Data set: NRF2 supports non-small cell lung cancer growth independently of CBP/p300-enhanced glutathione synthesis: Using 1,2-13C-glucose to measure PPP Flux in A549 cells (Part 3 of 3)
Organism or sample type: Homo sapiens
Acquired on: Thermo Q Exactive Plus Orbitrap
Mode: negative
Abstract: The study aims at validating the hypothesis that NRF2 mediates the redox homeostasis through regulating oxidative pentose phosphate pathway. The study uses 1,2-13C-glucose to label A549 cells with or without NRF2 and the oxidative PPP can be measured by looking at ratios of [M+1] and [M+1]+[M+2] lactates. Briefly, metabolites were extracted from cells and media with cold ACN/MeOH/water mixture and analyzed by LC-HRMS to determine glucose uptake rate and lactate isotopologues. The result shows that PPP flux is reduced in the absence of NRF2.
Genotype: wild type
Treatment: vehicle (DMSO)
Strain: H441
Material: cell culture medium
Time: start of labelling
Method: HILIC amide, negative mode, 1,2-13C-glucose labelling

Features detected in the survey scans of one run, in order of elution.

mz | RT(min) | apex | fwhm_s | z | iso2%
117.019 | 0.13 | 1.1e6 | 1 | - | -
122.035 | 0.13 | 4.4e5 | 1 | - | -
157.051 | 0.13 | 4.3e5 | 1 | - | -
143.035 | 0.13 | 4.2e5 | 1 | - | -
124.050 | 0.13 | 2.7e5 | 1 | - | -
154.027 | 0.13 | 1.3e5 | 1 | - | -
115.919 | 0.13 | 1.1e5 | 1 | - | -
123.019 | 0.13 | 8.0e4 | 3 | - | -
136.050 | 0.13 | 7.6e4 | 4 | - | -
66.008 | 0.14 | 1.4e5 | 3 | - | -
114.935 | 0.14 | 5.2e5 | 3 | - | -
123.901 | 0.14 | 4.1e5 | 2 | - | -
119.034 | 0.14 | 3.9e5 | 1 | - | -
75.007 | 0.14 | 2.3e5 | 4 | - | -
137.023 | 0.14 | 1.9e5 | 1 | - | -
112.998 | 0.14 | 1.6e5 | 1 | - | -
223.019 | 0.14 | 1.5e5 | 10 | - | -
305.082 | 0.14 | 9.5e4 | 1 | - | -
128.009 | 0.14 | 9.0e4 | 3 | - | -
135.044 | 0.14 | 8.8e4 | 1 | - | -
116.034 | 0.14 | 7.5e4 | 3 | - | -
136.998 | 0.14 | 7.4e4 | 3 | - | -
127.000 | 0.15 | 1.2e6 | 14 | - | -
158.938 | 0.15 | 1.1e6 | 3 | - | -
121.028 | 0.15 | 4.6e5 | 11 | - | -
132.867 | 0.15 | 3.1e5 | 3 | - | -
339.904 | 0.15 | 3.1e5 | 4 | - | -
257.939 | 0.15 | 2.7e5 | 4 | - | -
176.842 | 0.15 | 2.6e5 | 5 | - | -
560.875 | 0.15 | 2.1e5 | 6 | - | -
166.014 | 0.15 | 1.6e5 | 2 | - | -
134.864 | 0.15 | 1.6e5 | 1 | - | -
109.039 | 0.15 | 1.6e5 | 18 | - | -
178.842 | 0.15 | 1.5e5 | 4 | - | -
112.014 | 0.15 | 1.5e5 | 2 | - | -
159.938 | 0.15 | 1.4e5 | 4 | - | -
180.839 | 0.15 | 1.4e5 | 3 | - | -
213.055 | 0.15 | 1.4e5 | 1 | - | -
171.873 | 0.15 | 1.3e5 | 8 | - | -
259.936 | 0.15 | 1.0e5 | 3 | - | -
145.049 | 0.15 | 1.0e5 | 2 | - | -
139.014 | 0.15 | 1.0e5 | 2 | - | -
138.019 | 0.15 | 9.9e4 | 4 | - | -
372.914 | 0.15 | 9.8e4 | 4 | - | -
155.873 | 0.15 | 9.8e4 | 3 | - | -
248.851 | 0.15 | 9.7e4 | 1 | - | -
143.020 | 0.15 | 9.2e4 | 3 | - | -
96.968 | 0.15 | 8.6e4 | 6 | - | -
167.009 | 0.15 | 8.5e4 | 2 | - | -
233.020 | 0.15 | 7.2e4 | 2 | - | -
201.849 | 0.15 | 7.1e4 | 6 | - | -
136.039 | 0.15 | 6.8e4 | 2 | - | -
112.003 | 0.15 | 5.9e4 | 4 | - | -
126.018 | 0.15 | 5.8e4 | 4 | - | -
154.014 | 0.15 | 5.7e4 | 6 | - | -
119.016 | 0.15 | 9.6e5 | 2 | - | -
337.906 | 0.15 | 7.4e5 | 7 | - | -
134.893 | 0.15 | 5.5e5 | 15 | - | -
167.877 | 0.15 | 4.4e5 | 7 | - | -
249.098 | 0.15 | 4.0e5 | 3 | - | -
169.876 | 0.15 | 3.9e5 | 6 | - | -
139.998 | 0.15 | 2.5e5 | 3 | - | -
346.871 | 0.15 | 2.2e5 | 2 | - | -
190.883 | 0.15 | 2.1e5 | 6 | - | -
192.883 | 0.15 | 1.9e5 | 4 | - | -
348.869 | 0.15 | 1.6e5 | 5 | - | -
95.024 | 0.15 | 1.6e5 | 12 | - | -
178.839 | 0.15 | 1.2e5 | 2 | - | -
224.976 | 0.15 | 1.1e5 | 2 | - | -
137.034 | 0.15 | 1.0e5 | 6 | - | -
165.030 | 0.15 | 9.4e4 | 2 | - | -
136.862 | 0.15 | 8.7e4 | 4 | - | -
103.002 | 0.15 | 8.3e4 | 2 | - | -
74.023 | 0.15 | 7.8e4 | 6 | - | -
143.914 | 0.15 | 6.6e4 | 9 | - | -
154.050 | 0.15 | 6.1e4 | 29 | - | -
142.050 | 0.15 | 5.8e4 | 8 | - | -
98.023 | 0.16 | 5.3e5 | 14 | - | -
392.846 | 0.16 | 1.9e5 | 28 | - | -
99.019 | 0.16 | 1.4e5 | 29 | - | -
113.060 | 0.16 | 1.0e5 | 2 | - | -
199.849 | 0.16 | 9.7e4 | 3 | - | -
169.086 | 0.16 | 8.9e4 | 2 | - | -
562.874 | 0.16 | 8.4e4 | 5 | - | -
99.005 | 0.16 | 8.0e4 | 6 | - | -
147.962 | 0.16 | 8.0e4 | 3 | - | -
124.039 | 0.16 | 7.8e4 | 5 | - | -
135.894 | 0.16 | 7.6e4 | 6 | - | -
169.873 | 0.16 | 7.5e4 | 8 | - | -
284.957 | 0.16 | 6.9e4 | 1 | - | -
122.024 | 0.16 | 6.5e4 | 14 | - | -
61.032 | 0.16 | 6.1e4 | 3 | - | -
73.028 | 0.16 | 9.4e5 | 2 | 1 | -
69.008 | 0.16 | 9.3e5 | 2 | - | -
370.916 | 0.16 | 2.0e5 | 4 | - | -
112.039 | 0.16 | 1.4e5 | 10 | - | -
379.252 | 0.16 | 9.2e4 | 7 | - | -
283.256 | 0.16 | 6.1e4 | 3 | - | -
234.975 | 0.16 | 6.0e4 | 2 | - | -
151.050 | 0.16 | 5.9e4 | 9 | - | -
128.003 | 0.16 | 5.7e4 | 2 | - | -
248.952 | 0.16 | 1.2e5 | 2 | - | -
148.905 | 0.16 | 7.6e4 | 6 | - | -
95.980 | 0.16 | 5.7e4 | 3 | - | -
278.000 | 0.17 | 1.9e5 | 26 | - | -
68.013 | 0.17 | 1.3e5 | 2 | - | -
111.019 | 0.17 | 9.7e4 | 5 | - | -
348.042 | 0.17 | 8.0e4 | 7 | - | -
165.066 | 0.17 | 5.8e4 | 3 | - | -
157.993 | 0.17 | 5.8e4 | 4 | - | -
85.028 | 0.17 | 2.5e5 | 15 | - | -
110.023 | 0.17 | 1.4e5 | 9 | - | -
100.039 | 0.17 | 7.2e4 | 15 | - | -
125.034 | 0.17 | 6.0e4 | 3 | - | -
134.046 | 0.18 | 1.5e5 | 34 | - | -
211.133 | 0.18 | 7.0e4 | 2 | - | -
248.847 | 0.18 | 4.8e5 | 6 | - | -
85.003 | 0.18 | 4.6e5 | 13 | - | -
86.023 | 0.18 | 2.5e5 | 18 | - | -
313.931 | 0.18 | 2.3e5 | 42 | - | -
125.042 | 0.18 | 1.6e5 | 3 | - | -
71.013 | 0.18 | 1.6e5 | 11 | - | -
128.034 | 0.18 | 1.3e5 | 5 | - | -
113.034 | 0.18 | 9.4e4 | 6 | - | -
144.065 | 0.18 | 7.3e4 | 6 | - | -
140.985 | 0.19 | 2.7e5 | 4 | - | -
135.019 | 0.19 | 2.6e5 | 8 | - | -
115.002 | 0.19 | 2.4e5 | 35 | - | -
153.029 | 0.19 | 1.4e5 | 6 | - | -
99.044 | 0.19 | 1.1e5 | 8 | - | -
298.060 | 0.19 | 9.1e4 | 8 | - | -
125.023 | 0.19 | 7.9e4 | 5 | - | -
128.045 | 0.19 | 6.5e4 | 5 | - | -
185.081 | 0.19 | 6.1e4 | 16 | - | -
248.986 | 0.19 | 7.7e5 | 140 | - | -
383.881 | 0.19 | 4.5e5 | 40 | - | -
302.055 | 0.19 | 1.4e5 | 12 | - | -
111.007 | 0.19 | 1.1e5 | 8 | - | -
137.009 | 0.19 | 1.0e5 | 16 | - | -
327.087 | 0.19 | 9.8e4 | 7 | - | -
169.060 | 0.19 | 6.5e4 | 7 | - | -
124.050 | 0.19 | 6.1e4 | 3 | - | -
101.059 | 0.20 | 8.8e5 | 4 | - | -
96.008 | 0.20 | 1.8e5 | 11 | - | -
100.003 | 0.20 | 8.5e4 | 12 | - | -
248.998 | 0.20 | 9.8e4 | 5 | - | -
73.028 | 0.20 | 9.8e5 | 7 | - | -
87.044 | 0.20 | 8.2e5 | 6 | - | -
157.086 | 0.20 | 1.7e5 | 11 | - | -
339.327 | 0.20 | 6.6e4 | 7 | - | -
297.957 | 0.20 | 6.2e4 | 18 | - | -
234.976 | 0.20 | 6.0e4 | 5 | - | -
138.055 | 0.20 | 5.9e4 | 6 | - | -
168.066 | 0.21 | 6.5e4 | 7 | - | -
174.991 | 0.21 | 6.1e4 | 3 | - | -
125.034 | 0.21 | 6.1e4 | 12 | - | -
103.039 | 0.21 | 5.9e4 | 7 | - | -
330.032 | 0.22 | 4.6e5 | 45 | - | -
105.045 | 0.22 | 1.0e5 | 9 | - | -
205.159 | 0.22 | 6.4e4 | 6 | - | -
224.093 | 0.22 | 5.7e4 | 3 | - | -
115.075 | 0.23 | 8.5e5 | 6 | - | -
91.029 | 0.23 | 5.2e5 | 4 | - | -
114.018 | 0.23 | 1.3e5 | 10 | - | -
158.988 | 0.23 | 7.3e4 | 4 | - | -
394.844 | 0.23 | 6.7e4 | 12 | - | -
246.135 | 0.23 | 6.6e4 | 3 | - | -
268.094 | 0.23 | 6.6e4 | 16 | - | -
187.060 | 0.23 | 6.0e4 | 7 | - | -
220.995 | 0.23 | 5.7e4 | 8 | - | -
139.039 | 0.23 | 5.7e4 | 6 | - | -
92.927 | 0.23 | 5.7e4 | 4 | - | -
72.008 | 0.23 | 2.9e5 | 13 | - | -
87.007 | 0.23 | 1.4e5 | 16 | - | -
127.050 | 0.23 | 1.1e5 | 10 | - | -
126.055 | 0.23 | 9.2e4 | 7 | - | -
136.025 | 0.23 | 7.0e4 | 8 | - | -
113.023 | 0.23 | 6.9e4 | 22 | - | -
249.100 | 0.24 | 5.0e5 | 8 | - | -
122.974 | 0.24 | 6.8e4 | 17 | - | -
274.979 | 0.24 | 6.8e4 | 39 | - | -
70.011 | 0.24 | 6.0e4 | 11 | - | -
101.059 | 0.25 | 9.5e5 | 3 | - | -
129.091 | 0.25 | 6.7e5 | 17 | - | -
115.075 | 0.25 | 7.8e5 | 3 | - | -
89.023 | 0.26 | 1.2e5 | 6 | - | -
68.013 | 0.26 | 1.6e5 | 11 | - | -
125.060 | 0.26 | 6.4e4 | 17 | - | -
323.961 | 0.26 | 5.8e4 | 22 | - | -
169.876 | 0.27 | 2.3e5 | 1 | - | -
101.023 | 0.27 | 1.6e5 | 12 | - | -
94.029 | 0.27 | 8.4e4 | 25 | - | -
141.091 | 0.27 | 1.2e5 | 25 | - | -
111.044 | 0.27 | 8.5e4 | 9 | - | -
102.063 | 0.27 | 7.0e4 | 14 | - | -
169.876 | 0.28 | 1.9e5 | 2 | - | -
140.034 | 0.28 | 6.2e4 | 7 | - | -
115.075 | 0.29 | 7.9e5 | 1 | - | -
211.133 | 0.29 | 5.8e4 | 16 | - | -
97.039 | 0.29 | 1.4e5 | 31 | - | -
178.839 | 0.29 | 6.6e4 | 6 | - | -
248.846 | 0.30 | 4.9e5 | 7 | - | -
425.123 | 0.30 | 1.4e5 | 44 | 1 | -
130.991 | 0.31 | 9.5e5 | 2 | - | -
140.985 | 0.31 | 2.8e5 | 6 | - | -
146.907 | 0.31 | 1.3e5 | 5 | - | -
248.932 | 0.31 | 8.6e4 | 3 | - | -
248.952 | 0.31 | 1.4e5 | 38 | - | -
99.007 | 0.31 | 5.7e4 | 9 | - | -
91.029 | 0.32 | 8.0e5 | 9 | - | -
64.996 | 0.32 | 5.9e4 | 6 | - | -
66.017 | 0.32 | 1.8e5 | 27 | - | -
292.946 | 0.32 | 8.2e4 | 2 | - | -
130.991 | 0.33 | 9.0e5 | 1 | - | -
169.876 | 0.33 | 2.1e5 | 2 | - | -
61.019 | 0.33 | 1.6e5 | 2 | - | -
130.094 | 0.33 | 7.1e4 | 18 | - | -
127.050 | 0.33 | 1.0e5 | 3 | - | -
96.008 | 0.34 | 1.7e5 | 14 | - | -
121.943 | 0.34 | 9.2e4 | 12 | - | -
73.028 | 0.34 | 7.9e5 | 17 | - | -
143.107 | 0.34 | 5.5e5 | 50 | - | -
145.086 | 0.34 | 6.1e4 | 15 | - | -
135.970 | 0.35 | 1.2e6 | 25 | - | -
130.991 | 0.35 | 9.2e5 | 1 | - | -
101.059 | 0.35 | 7.8e5 | 22 | - | -
172.957 | 0.35 | 7.7e5 | 45 | - | -
155.107 | 0.35 | 1.4e5 | 47 | - | -
148.969 | 0.35 | 1.2e5 | 40 | - | -
159.914 | 0.35 | 8.8e4 | 6 | - | -
125.899 | 0.35 | 6.1e4 | 3 | - | -
160.934 | 0.36 | 1.6e5 | 43 | - | -
249.100 | 0.37 | 4.8e5 | 7 | - | -
127.000 | 0.37 | 7.9e5 | 1 | - | -
174.954 | 0.37 | 6.7e4 | 7 | - | -
153.055 | 0.37 | 5.8e4 | 14 | - | -
130.991 | 0.37 | 9.3e5 | 2 | - | -
115.075 | 0.37 | 8.1e5 | 10 | - | -
211.170 | 0.37 | 9.4e4 | 15 | - | -
201.905 | 0.37 | 5.8e4 | 6 | - | -
157.086 | 0.38 | 1.8e5 | 16 | - | -
116.971 | 0.38 | 1.3e5 | 7 | - | -
314.995 | 0.38 | 6.5e4 | 8 | - | -
208.072 | 0.38 | 7.4e4 | 5 | - | -
114.933 | 0.39 | 2.6e5 | 45 | - | -
248.998 | 0.39 | 9.5e4 | 11 | - | -
95.951 | 0.39 | 7.3e4 | 13 | - | -
606.850 | 0.39 | 6.5e4 | 38 | - | -
142.040 | 0.40 | 5.7e4 | 3 | - | -
146.907 | 0.40 | 1.2e5 | 4 | - | -
116.079 | 0.41 | 8.7e4 | 14 | - | -
237.950 | 0.41 | 8.1e4 | 3 | - | -
251.853 | 0.41 | 6.2e4 | 3 | - | -
248.846 | 0.41 | 5.1e5 | 6 | - | -
246.138 | 0.41 | 5.9e4 | 11 | - | -
119.016 | 0.41 | 1.0e6 | 21 | - | -
62.243 | 0.41 | 2.8e5 | 18 | - | -
169.876 | 0.41 | 2.1e5 | 7 | - | -
159.102 | 0.41 | 6.1e4 | 26 | - | -
251.857 | 0.41 | 5.9e4 | 7 | - | -
228.204 | 0.41 | 5.7e4 | 8 | - | -
61.020 | 0.42 | 1.3e5 | 2 | - | -
60.019 | 0.42 | 2.1e5 | 2 | - | -
61.019 | 0.43 | 1.7e5 | 7 | - | -
118.926 | 0.43 | 1.4e5 | 24 | - | -
134.864 | 0.44 | 8.0e4 | 3 | - | -
60.031 | 0.45 | 1.3e5 | 6 | - | -
130.991 | 0.45 | 9.6e5 | 3 | - | -
248.962 | 0.45 | 7.6e5 | 40 | - | -
249.100 | 0.45 | 5.1e5 | 6 | - | -
248.956 | 0.45 | 3.2e5 | 40 | - | -
248.994 | 0.45 | 1.7e5 | 22 | - | -
62.003 | 0.45 | 1.3e5 | 5 | - | -
122.023 | 0.45 | 6.3e4 | 7 | - | -
394.844 | 0.45 | 5.9e4 | 12 | - | -
136.990 | 0.46 | 1.5e5 | 28 | - | -
326.188 | 0.46 | 6.3e4 | 3 | - | -
331.033 | 0.46 | 5.9e4 | 19 | - | -
120.037 | 0.46 | 1.0e5 | 17 | - | -
169.876 | 0.47 | 2.1e5 | 2 | - | -
286.912 | 0.48 | 1.2e5 | 8 | - | -
112.984 | 0.48 | 6.2e5 | 40 | - | -
236.953 | 0.48 | 2.8e5 | 44 | - | -
222.968 | 0.48 | 1.2e5 | 25 | - | -
110.035 | 0.48 | 1.2e5 | 11 | - | -
312.172 | 0.48 | 7.5e4 | 3 | - | -
235.953 | 0.49 | 8.0e5 | 43 | - | -
327.057 | 0.49 | 1.4e5 | 40 | - | -
130.991 | 0.49 | 9.6e5 | 3 | - | -
115.075 | 0.49 | 7.3e5 | 5 | - | -
248.846 | 0.49 | 5.1e5 | 6 | - | -
61.971 | 0.49 | 1.3e5 | 4 | - | -
146.907 | 0.49 | 1.3e5 | 3 | - | -
157.005 | 0.49 | 7.3e4 | 15 | - | -
192.911 | 0.50 | 7.5e4 | 38 | - | -
137.985 | 0.50 | 6.9e4 | 15 | - | -
125.899 | 0.50 | 6.2e4 | 5 | - | -
166.022 | 0.51 | 1.3e5 | 44 | - | -
173.957 | 0.51 | 1.1e5 | 2 | - | -
62.984 | 0.52 | 6.0e4 | 4 | - | -
116.971 | 0.52 | 1.3e5 | 7 | - | -
217.011 | 0.53 | 1.3e5 | 26 | - | -
165.018 | 0.53 | 1.1e6 | 45 | - | -
82.040 | 0.53 | 1.2e5 | 10 | - | -
130.991 | 0.54 | 9.3e5 | 3 | - | -
249.100 | 0.54 | 5.0e5 | 9 | - | -
248.948 | 0.54 | 9.9e4 | 5 | - | -
196.903 | 0.54 | 7.0e4 | 3 | - | -
128.003 | 0.54 | 6.1e4 | 17 | - | -
354.086 | 0.54 | 1.2e5 | 17 | - | -
248.843 | 0.55 | 3.0e5 | 2 | - | -
136.025 | 0.55 | 7.1e4 | 13 | - | -
60.019 | 0.55 | 2.0e5 | 2 | - | -
95.980 | 0.55 | 6.8e4 | 8 | - | -
250.981 | 0.55 | 6.5e4 | 2 | - | -
112.954 | 0.55 | 5.8e4 | 11 | - | -
69.008 | 0.56 | 6.1e5 | 6 | - | -
256.961 | 0.56 | 7.8e4 | 22 | - | -
146.907 | 0.56 | 9.1e4 | 2 | - | -
129.018 | 0.56 | 8.4e4 | 11 | - | -
369.097 | 0.56 | 6.4e4 | 2 | - | -
94.979 | 0.57 | 4.3e5 | 66 | - | -
169.876 | 0.57 | 1.9e5 | 6 | - | -
266.078 | 0.59 | 8.4e4 | 9 | - | -
248.944 | 0.59 | 8.2e4 | 6 | - | -
314.930 | 0.59 | 7.3e4 | 25 | - | -
194.905 | 0.60 | 1.1e6 | 44 | - | -
272.883 | 0.60 | 1.8e5 | 43 | - | -
157.086 | 0.60 | 1.8e5 | 4 | - | -
381.113 | 0.60 | 6.4e4 | 4 | - | -
119.946 | 0.61 | 2.9e5 | 40 | - | -
397.108 | 0.61 | 7.8e4 | 2 | - | -
460.104 | 0.62 | 9.0e4 | 3 | - | -
185.060 | 0.62 | 7.7e4 | 2 | - | -
273.883 | 0.62 | 5.8e4 | 35 | - | -
604.851 | 0.63 | 7.5e4 | 4 | - | -
116.933 | 0.63 | 1.5e5 | 9 | - | -
130.991 | 0.63 | 1.0e6 | 2 | - | -
118.029 | 0.63 | 1.6e5 | 11 | - | -
237.950 | 0.63 | 8.3e4 | 4 | - | -
91.029 | 0.64 | 6.9e5 | 17 | 1 | -
232.979 | 0.64 | 1.2e5 | 25 | - | -
135.970 | 0.64 | 1.0e6 | 3 | - | -
248.846 | 0.64 | 5.0e5 | 8 | - | -
305.082 | 0.64 | 5.0e5 | 3 | 1 | -
180.041 | 0.64 | 6.7e4 | 19 | - | -
197.060 | 0.64 | 6.4e4 | 3 | - | -
73.028 | 0.65 | 6.5e5 | 13 | 1 | -
146.907 | 0.65 | 1.2e5 | 4 | - | -
292.946 | 0.65 | 7.7e4 | 16 | - | -
209.934 | 0.65 | 7.3e4 | 15 | - | -
249.009 | 0.66 | 6.8e4 | 7 | - | -
115.075 | 0.66 | 6.6e5 | 13 | - | -
138.019 | 0.66 | 1.5e5 | 4 | - | -
135.044 | 0.66 | 5.8e4 | 7 | - | -
122.023 | 0.68 | 5.9e4 | 4 | - | -
135.970 | 0.68 | 1.1e6 | 1 | - | -
130.991 | 0.68 | 9.1e5 | 5 | - | -
91.029 | 0.68 | 6.5e5 | 2 | - | -
149.993 | 0.68 | 2.0e5 | 40 | - | -
135.044 | 0.68 | 1.1e5 | 3 | - | -
85.998 | 0.69 | 2.1e5 | 36 | - | -
126.904 | 0.69 | 2.0e5 | 32 | - | -
197.092 | 0.69 | 9.7e4 | 37 | - | -
162.939 | 0.69 | 9.4e4 | 11 | - | -
196.903 | 0.69 | 7.1e4 | 6 | - | -
248.998 | 0.69 | 1.1e5 | 15 | - | -
281.983 | 0.70 | 8.9e4 | 23 | - | -
213.055 | 0.70 | 4.5e5 | 3 | 1 | -
169.876 | 0.70 | 2.1e5 | 5 | - | -
471.943 | 0.70 | 9.2e4 | 3 | - | -
183.102 | 0.70 | 6.6e4 | 20 | - | -
248.984 | 0.71 | 6.7e5 | 41 | - | -
249.100 | 0.71 | 5.1e5 | 6 | - | -
196.994 | 0.71 | 2.5e5 | 45 | - | -
121.943 | 0.71 | 1.1e5 | 16 | - | -
187.046 | 0.71 | 9.7e4 | 33 | - | -
63.991 | 0.71 | 1.0e5 | 20 | - | -
337.236 | 0.71 | 8.2e4 | 12 | - | -
268.094 | 0.71 | 7.3e4 | 11 | - | -
221.030 | 0.71 | 6.0e4 | 7 | - | -
136.025 | 0.71 | 5.8e4 | 5 | - | -
288.909 | 0.72 | 6.0e4 | 4 | - | -
232.924 | 0.72 | 1.7e5 | 36 | - | -
208.934 | 0.73 | 5.3e5 | 43 | - | -
60.019 | 0.73 | 1.6e5 | 1 | - | -
85.003 | 0.73 | 1.4e5 | 17 | - | -
299.006 | 0.73 | 7.3e4 | 16 | - | -
172.141 | 0.73 | 5.9e4 | 12 | - | -
173.003 | 0.73 | 1.5e5 | 35 | - | -
328.070 | 0.73 | 1.0e5 | 6 | - | -
394.844 | 0.73 | 5.8e4 | 6 | - | -
169.876 | 0.74 | 1.8e5 | 1 | - | -
146.907 | 0.74 | 1.2e5 | 4 | - | -
175.000 | 0.75 | 6.8e4 | 8 | - | -
122.974 | 0.75 | 6.0e4 | 8 | - | -
135.970 | 0.76 | 1.1e6 | 9 | - | -
248.846 | 0.76 | 5.0e5 | 6 | - | -
210.931 | 0.76 | 2.3e5 | 41 | - | -
310.902 | 0.76 | 5.8e4 | 9 | - | -
